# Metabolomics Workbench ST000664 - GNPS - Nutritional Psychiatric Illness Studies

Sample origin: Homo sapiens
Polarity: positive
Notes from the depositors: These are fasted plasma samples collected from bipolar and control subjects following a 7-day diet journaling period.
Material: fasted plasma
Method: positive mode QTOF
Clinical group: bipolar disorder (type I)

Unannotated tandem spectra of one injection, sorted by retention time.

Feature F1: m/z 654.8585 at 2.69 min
637.304 <1000>, 638.309 <628>, 581.242 <576>, 582.245 <234>, 525.180 <168>,
393.086 <58>, 337.025 <58>, 526.182 <56>

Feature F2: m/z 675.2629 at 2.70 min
675.259 <1000>, 546.312 <296>, 528.303 <200>, 490.253 <145>, 602.373 <143>,
323.188 <126>, 267.123 <99>, 545.311 <91>, 324.189 <89>, 472.239 <89>,
658.446 <88>, 434.191 <82>, 416.177 <81>, 415.172 <60>, 489.247 <57>,
433.188 <57>, 268.128 <51>, 471.238 <51>, 584.369 <47>, 527.291 <37>,
379.247 <34>, 637.297 <29>

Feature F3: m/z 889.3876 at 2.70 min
253.090 <1000>, 695.352 <286>, 889.387 <282>, 195.036 <271>, 59.063 <75>

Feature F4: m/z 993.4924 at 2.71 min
637.306 <1000>, 695.357 <625>, 638.307 <391>, 696.357 <270>, 581.244 <192>,
654.324 <177>, 993.493 <137>, 582.237 <76>, 655.332 <69>, 525.173 <42>

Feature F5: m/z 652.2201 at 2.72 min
635.289 <1000>, 184.074 <236>, 635.255 <165>, 195.040 <122>, 321.223 <117>,
295.203 <112>

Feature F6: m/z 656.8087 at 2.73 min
639.309 <1000>, 583.247 <412>, 637.299 <382>, 640.311 <206>, 581.242 <118>,
527.184 <92>, 582.242 <90>, 656.805 <68>, 638.309 <54>, 584.247 <47>,
526.182 <41>

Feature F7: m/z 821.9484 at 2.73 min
659.284 <1000>, 637.301 <723>, 581.244 <163>, 656.809 <148>, 654.328 <97>

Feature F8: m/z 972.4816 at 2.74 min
637.303 <1000>, 654.330 <246>, 972.476 <162>, 581.241 <156>

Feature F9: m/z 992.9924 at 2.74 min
637.302 <1000>, 695.357 <729>, 654.334 <172>, 581.242 <156>, 992.992 <60>

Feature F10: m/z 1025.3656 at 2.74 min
371.053 <1000>, 389.065 <859>, 195.035 <497>, 695.357 <349>, 831.318 <78>,
656.281 <56>, 637.318 <55>, 695.383 <42>

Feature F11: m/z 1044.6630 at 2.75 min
408.366 <1000>, 391.341 <478>, 195.121 <257>, 637.305 <104>, 654.335 <57>

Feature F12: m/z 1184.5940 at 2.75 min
531.272 <1000>, 1184.591 <422>, 548.298 <101>, 637.302 <79>, 397.204 <55>,
854.328 <54>

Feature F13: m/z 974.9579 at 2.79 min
637.301 <1000>, 659.283 <736>, 974.959 <629>, 581.238 <115>, 654.322 <98>,
638.312 <88>, 654.357 <67>, 639.303 <52>, 644.307 <51>, 643.312 <49>,
525.186 <47>, 640.322 <40>

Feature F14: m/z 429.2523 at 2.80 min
295.195 <1000>, 429.251 <762>, 313.205 <162>, 369.229 <102>

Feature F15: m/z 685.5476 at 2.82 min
354.270 <1000>, 353.267 <629>, 355.272 <624>, 685.551 <221>, 650.540 <108>,
412.311 <68>

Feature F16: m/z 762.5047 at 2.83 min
762.502 <1000>, 432.226 <757>, 295.194 <189>, 369.232 <81>, 699.507 <58>,
313.207 <50>, 700.514 <41>, 625.476 <38>

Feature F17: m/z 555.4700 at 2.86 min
555.469 <1000>, 451.234 <547>, 497.278 <263>, 356.071 <261>, 372.101 <252>,
59.064 <187>, 355.070 <163>, 377.196 <151>, 538.152 <142>, 223.070 <133>,
282.051 <108>, 371.090 <106>, 371.121 <103>, 281.052 <71>, 391.210 <37>,
299.057 <33>, 495.354 <31>, 268.000 <31>, 266.993 <31>, 353.261 <30>,
420.171 <29>, 224.063 <28>

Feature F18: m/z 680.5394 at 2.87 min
332.289 <1000>, 331.286 <864>, 333.288 <835>, 515.395 <723>, 350.259 <707>,
314.277 <702>, 349.312 <527>, 663.451 <399>, 350.316 <396>, 313.272 <359>,
663.433 <240>, 663.494 <223>, 315.282 <216>, 184.074 <201>, 348.320 <166>,
239.234 <162>, 348.303 <161>, 551.318 <160>, 240.237 <134>, 231.138 <132>,
607.378 <118>, 486.353 <105>

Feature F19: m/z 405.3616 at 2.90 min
195.036 <1000>, 59.063 <867>, 295.192 <725>, 345.288 <388>, 387.327 <299>,
116.969 <292>, 370.306 <219>, 369.230 <200>, 319.296 <169>, 388.306 <149>,
319.276 <144>, 322.995 <136>, 313.194 <134>, 149.022 <116>, 388.183 <112>,
387.033 <112>, 370.292 <110>, 369.271 <109>, 81.068 <102>, 295.215 <98>,
263.292 <92>, 151.098 <82>

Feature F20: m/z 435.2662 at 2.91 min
353.268 <1000>, 435.267 <324>, 375.248 <207>, 301.209 <93>, 104.992 <91>,
375.008 <70>, 314.986 <54>

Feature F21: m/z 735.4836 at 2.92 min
735.483 <1000>, 379.281 <279>, 295.196 <218>, 699.518 <167>, 625.471 <153>,
607.483 <114>, 387.244 <113>, 369.238 <105>, 405.212 <102>, 699.487 <87>,
607.458 <79>, 617.184 <70>, 353.265 <62>, 662.429 <58>, 541.387 <53>,
675.468 <49>, 313.203 <38>, 369.215 <36>, 699.552 <30>, 551.442 <27>,
717.486 <25>, 217.017 <25>

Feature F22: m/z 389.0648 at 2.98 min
195.036 <1000>, 116.968 <295>, 371.056 <208>, 389.063 <55>, 134.979 <45>

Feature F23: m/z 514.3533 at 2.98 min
514.351 <1000>, 205.121 <292>, 149.059 <151>, 219.173 <102>, 455.264 <100>,
329.137 <93>, 321.215 <59>, 321.198 <45>, 353.178 <44>, 107.048 <41>,
441.269 <39>, 454.258 <35>, 245.223 <35>, 261.183 <30>, 452.248 <29>,
395.246 <29>, 297.116 <29>, 441.251 <28>, 479.423 <27>, 163.111 <25>,
322.209 <19>, 497.402 <18>

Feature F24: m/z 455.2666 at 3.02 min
321.209 <1000>, 455.267 <607>, 395.247 <213>, 339.221 <160>, 232.976 <45>

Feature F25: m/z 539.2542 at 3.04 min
539.251 <1000>, 159.081 <460>, 483.194 <312>, 184.073 <175>, 522.422 <161>,
521.379 <137>, 231.077 <129>, 175.016 <114>, 477.244 <106>, 185.077 <75>,
107.051 <55>, 131.084 <48>, 117.073 <39>, 145.062 <38>, 418.932 <35>,
104.104 <35>, 403.211 <35>, 133.064 <30>, 287.139 <29>, 283.051 <29>,
125.004 <29>, 253.131 <27>

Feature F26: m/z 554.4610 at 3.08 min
371.100 <1000>, 355.070 <630>, 554.461 <358>, 223.063 <249>, 281.050 <219>,
267.000 <184>, 537.435 <148>, 207.031 <86>, 537.143 <69>, 297.083 <56>

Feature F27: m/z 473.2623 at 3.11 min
473.260 <1000>, 195.038 <454>, 59.063 <258>, 237.077 <185>, 279.101 <108>,
279.089 <73>, 413.250 <42>, 437.231 <29>, 432.234 <29>, 333.169 <25>,
432.220 <24>

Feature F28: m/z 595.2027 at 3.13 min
595.200 <1000>, 560.475 <667>, 59.063 <359>, 578.492 <272>, 401.206 <237>,
535.208 <137>, 524.455 <129>, 577.479 <107>, 542.450 <89>, 477.251 <75>,
239.005 <73>, 406.389 <72>, 489.183 <70>, 542.469 <64>, 559.467 <63>,
297.233 <41>, 195.039 <40>, 578.461 <38>, 521.109 <36>, 279.235 <33>,
436.346 <33>, 391.357 <31>

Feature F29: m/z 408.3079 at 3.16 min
408.307 <1000>, 221.177 <786>, 250.177 <735>, 391.343 <671>, 266.173 <521>,
149.026 <476>, 195.122 <434>, 362.297 <366>, 406.284 <321>, 391.289 <232>,
283.043 <197>, 133.084 <183>, 373.309 <129>, 297.257 <115>, 236.155 <103>,
391.317 <99>, 89.061 <87>, 81.018 <83>, 195.043 <70>, 248.168 <53>,
94.025 <49>, 206.147 <48>

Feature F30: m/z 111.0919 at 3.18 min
111.094 <1000>, 96.070 <301>, 95.061 <147>, 81.047 <123>, 56.051 <114>,
70.069 <51>, 83.065 <33>, 83.002 <33>, 54.037 <24>, 57.058 <12>

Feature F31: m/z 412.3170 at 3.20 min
275.256 <1000>, 217.015 <307>, 218.020 <235>, 395.290 <213>, 250.984 <107>,
89.062 <106>, 100.112 <101>, 293.005 <96>, 232.982 <92>, 352.041 <85>,
107.073 <76>, 57.071 <51>, 59.062 <48>, 352.034 <42>

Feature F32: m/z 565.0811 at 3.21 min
371.053 <1000>, 195.037 <284>, 565.083 <141>, 329.005 <121>, 116.968 <64>,
310.998 <59>

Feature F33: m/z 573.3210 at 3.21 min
217.020 <1000>, 573.313 <765>, 161.131 <671>, 195.037 <262>, 119.085 <126>,
459.388 <96>, 379.280 <88>, 571.483 <81>, 520.486 <77>, 133.103 <71>,
411.029 <68>, 175.118 <59>, 537.448 <52>

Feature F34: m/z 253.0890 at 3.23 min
195.036 <1000>, 116.968 <642>, 59.063 <375>, 253.089 <117>, 134.978 <54>

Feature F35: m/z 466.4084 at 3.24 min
449.381 <1000>, 406.236 <703>, 431.265 <562>, 324.231 <333>, 405.235 <258>,
449.269 <241>, 239.150 <193>, 431.284 <148>, 431.349 <118>, 89.060 <114>,
312.322 <113>, 133.088 <99>, 253.254 <91>, 449.420 <91>, 177.115 <57>,
342.247 <53>, 239.165 <44>

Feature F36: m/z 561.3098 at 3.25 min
217.018 <1000>, 561.314 <258>, 367.284 <128>

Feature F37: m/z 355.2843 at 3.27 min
355.285 <1000>, 176.136 <58>, 266.994 <48>, 139.147 <46>, 239.235 <45>,
165.074 <38>, 57.074 <29>

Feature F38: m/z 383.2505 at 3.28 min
323.224 <1000>, 383.250 <177>, 341.234 <141>

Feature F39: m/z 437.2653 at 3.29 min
437.261 <1000>, 59.064 <439>, 402.325 <177>, 195.034 <123>, 243.065 <69>,
396.244 <66>, 149.027 <54>

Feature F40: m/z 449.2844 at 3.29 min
367.285 <1000>, 389.269 <209>, 449.289 <184>, 389.245 <142>, 104.993 <126>,
315.226 <126>, 59.061 <91>, 356.079 <62>, 432.340 <45>

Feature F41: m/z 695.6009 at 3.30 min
351.309 <1000>, 695.606 <250>, 580.537 <99>, 411.042 <99>

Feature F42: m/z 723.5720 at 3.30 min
379.280 <1000>, 367.282 <443>, 622.457 <140>, 367.299 <138>, 351.308 <45>,
663.493 <41>

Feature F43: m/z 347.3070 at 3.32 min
329.294 <1000>, 287.222 <475>, 255.257 <293>, 153.062 <227>, 217.026 <127>,
95.086 <105>, 237.090 <100>, 254.259 <69>, 195.036 <60>

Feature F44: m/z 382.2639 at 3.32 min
323.224 <1000>, 341.237 <384>, 382.260 <291>, 365.332 <103>, 324.225 <41>

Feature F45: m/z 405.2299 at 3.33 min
405.228 <1000>, 323.225 <238>, 345.208 <146>, 195.037 <126>, 341.229 <109>,
364.252 <63>, 211.031 <57>, 327.283 <47>, 370.223 <38>, 59.063 <20>,
93.072 <19>, 123.115 <15>, 313.277 <12>

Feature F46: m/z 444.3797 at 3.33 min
444.379 <1000>, 59.063 <620>, 324.228 <442>, 310.215 <172>, 384.247 <123>,
323.224 <111>, 342.243 <110>, 309.209 <82>, 325.233 <79>, 100.114 <43>,
309.233 <32>, 341.226 <31>

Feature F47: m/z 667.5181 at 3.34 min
667.518 <1000>, 323.225 <512>, 607.495 <437>, 309.209 <187>, 341.238 <116>,
383.248 <114>, 327.220 <46>, 382.264 <37>, 473.363 <33>, 625.503 <27>

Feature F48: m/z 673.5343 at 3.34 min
329.241 <1000>, 673.529 <533>, 367.287 <171>, 389.265 <73>, 613.517 <41>

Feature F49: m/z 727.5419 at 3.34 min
667.517 <1000>, 607.492 <221>, 443.270 <214>, 309.208 <186>, 323.226 <165>,
383.247 <110>, 341.235 <54>, 327.218 <41>

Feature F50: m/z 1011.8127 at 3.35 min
667.518 <1000>, 727.543 <161>, 951.807 <97>, 951.771 <74>, 309.208 <69>,
668.520 <65>, 727.444 <61>

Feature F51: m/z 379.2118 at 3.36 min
217.018 <1000>, 149.024 <336>, 361.355 <169>, 362.334 <135>, 214.953 <124>,
338.198 <108>, 258.965 <73>, 195.035 <66>, 279.092 <64>, 275.065 <52>,
280.098 <49>, 113.133 <48>, 101.061 <46>

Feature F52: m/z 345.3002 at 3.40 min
328.078 <1000>, 327.294 <888>, 345.298 <500>, 59.064 <177>, 253.258 <134>,
57.069 <124>, 195.034 <118>, 123.120 <93>, 85.104 <93>, 151.143 <83>,
253.271 <80>, 71.088 <43>

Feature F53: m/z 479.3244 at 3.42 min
479.327 <1000>, 59.063 <352>, 195.031 <44>, 195.048 <23>, 461.391 <18>

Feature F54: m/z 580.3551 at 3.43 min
195.036 <1000>, 562.490 <231>, 563.288 <151>, 116.968 <109>, 458.242 <54>,
364.258 <48>, 522.384 <44>

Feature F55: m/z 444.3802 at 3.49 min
444.378 <1000>, 59.063 <663>, 324.228 <322>, 427.302 <176>, 384.243 <167>,
323.244 <95>, 356.019 <80>, 175.922 <70>, 409.279 <43>, 381.373 <41>,
95.084 <41>, 310.208 <37>, 310.223 <37>, 133.084 <37>, 277.222 <35>,
100.115 <32>

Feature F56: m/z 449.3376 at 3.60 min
449.337 <1000>, 59.063 <862>, 342.306 <428>, 414.329 <397>, 432.338 <366>,
195.038 <181>, 197.040 <84>, 341.299 <71>, 396.318 <70>, 129.059 <54>,
255.006 <51>, 116.968 <51>, 268.267 <42>, 279.230 <39>, 387.308 <38>,
367.288 <37>

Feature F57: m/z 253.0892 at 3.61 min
195.036 <1000>, 116.968 <676>, 59.063 <388>, 253.091 <104>, 134.978 <54>

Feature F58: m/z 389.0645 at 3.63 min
195.036 <1000>, 116.968 <292>, 371.054 <191>, 389.065 <62>

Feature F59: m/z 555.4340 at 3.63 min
555.436 <1000>, 497.284 <278>, 195.036 <205>, 59.063 <178>, 356.070 <162>,
372.101 <147>, 495.237 <146>, 371.101 <138>, 323.224 <55>, 481.214 <52>,
196.038 <49>, 355.072 <42>, 281.047 <40>, 116.968 <38>, 197.041 <35>,
282.057 <25>, 267.997 <23>, 208.026 <20>, 224.062 <19>, 73.050 <19>,
225.038 <17>, 341.004 <15>

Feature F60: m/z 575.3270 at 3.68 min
217.017 <1000>, 575.328 <287>, 381.297 <101>, 457.285 <50>

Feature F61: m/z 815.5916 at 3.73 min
457.284 <1000>, 815.591 <964>, 755.569 <392>, 323.226 <262>, 397.262 <106>,
681.534 <106>, 663.523 <93>, 415.273 <68>, 341.237 <49>

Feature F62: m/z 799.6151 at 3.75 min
441.305 <1000>, 739.590 <694>, 799.612 <452>, 665.558 <207>, 399.295 <143>,
721.581 <46>, 175.042 <44>

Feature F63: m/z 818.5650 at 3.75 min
818.567 <1000>, 460.259 <647>, 323.225 <145>, 397.261 <60>, 755.571 <50>,
341.238 <31>, 478.268 <26>
